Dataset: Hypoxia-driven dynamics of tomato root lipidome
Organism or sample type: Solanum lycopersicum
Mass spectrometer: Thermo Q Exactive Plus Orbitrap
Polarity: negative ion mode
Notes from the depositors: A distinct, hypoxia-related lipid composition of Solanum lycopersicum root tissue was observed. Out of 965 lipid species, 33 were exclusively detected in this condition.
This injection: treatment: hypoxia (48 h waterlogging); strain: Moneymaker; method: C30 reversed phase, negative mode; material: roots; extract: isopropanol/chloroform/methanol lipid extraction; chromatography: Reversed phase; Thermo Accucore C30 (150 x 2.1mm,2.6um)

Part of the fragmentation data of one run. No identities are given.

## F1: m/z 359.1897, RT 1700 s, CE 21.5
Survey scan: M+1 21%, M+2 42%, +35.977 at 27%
295.1833=345
266.0223=294
233.1655=832
115.0152=278
112.9841=999
70.9118=911
70.9074=878

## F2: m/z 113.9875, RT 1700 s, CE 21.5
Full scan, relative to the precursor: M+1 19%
113.9876=166
97.9296=35
69.9976=879
68.9942=999
59.0486=47
57.0329=49

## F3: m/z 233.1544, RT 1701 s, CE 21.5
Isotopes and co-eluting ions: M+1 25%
233.1529=999
219.8296=8
216.8624=10
209.9762=8
201.9401=43
201.8640=19
200.9383=38
200.8654=16
188.9415=52
158.9301=8
158.8915=9
158.8849=8
138.9988=121
120.0799=11
116.9190=16
112.9843=49
100.9242=10
83.0486=12

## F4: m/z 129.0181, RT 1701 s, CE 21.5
129.0180=485
101.0227=351
99.9238=233
85.0278=999
61.9868=237

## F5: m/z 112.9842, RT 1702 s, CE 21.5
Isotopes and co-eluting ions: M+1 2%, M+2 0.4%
112.9842=93
68.9942=999

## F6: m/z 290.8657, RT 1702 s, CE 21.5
290.8653=26
258.8757=999
164.8877=104
112.9842=44

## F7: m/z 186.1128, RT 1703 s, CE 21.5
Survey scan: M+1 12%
186.1126=999
158.8921=406
142.8970=234
141.9040=42
139.8875=55
127.8878=36
126.0997=31
125.0959=647
99.9242=38
89.9183=29
80.1133=24
57.9741=41

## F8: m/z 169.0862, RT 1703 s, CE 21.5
169.0860=470
134.8639=290
132.8665=117
125.0958=999
125.0597=112
97.0642=172
71.0845=141
71.0804=175
71.0487=88

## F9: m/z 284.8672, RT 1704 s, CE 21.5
252.8771=999
158.8892=91
112.9843=55

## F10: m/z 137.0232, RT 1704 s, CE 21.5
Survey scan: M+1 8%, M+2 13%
137.0233=874
108.0203=151
93.0331=999

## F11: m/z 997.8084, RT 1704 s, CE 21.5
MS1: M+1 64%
427.0065=150
377.5369=136
333.0644=120
306.1197=154
294.6385=127
118.3515=114
71.4540=124
70.3262=999

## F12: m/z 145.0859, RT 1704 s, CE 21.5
145.0859=123
127.0392=23
116.9265=35
116.9195=102
115.9194=999
101.9323=29
101.0592=156
100.9322=342
99.9244=47
99.0801=75
83.0488=188
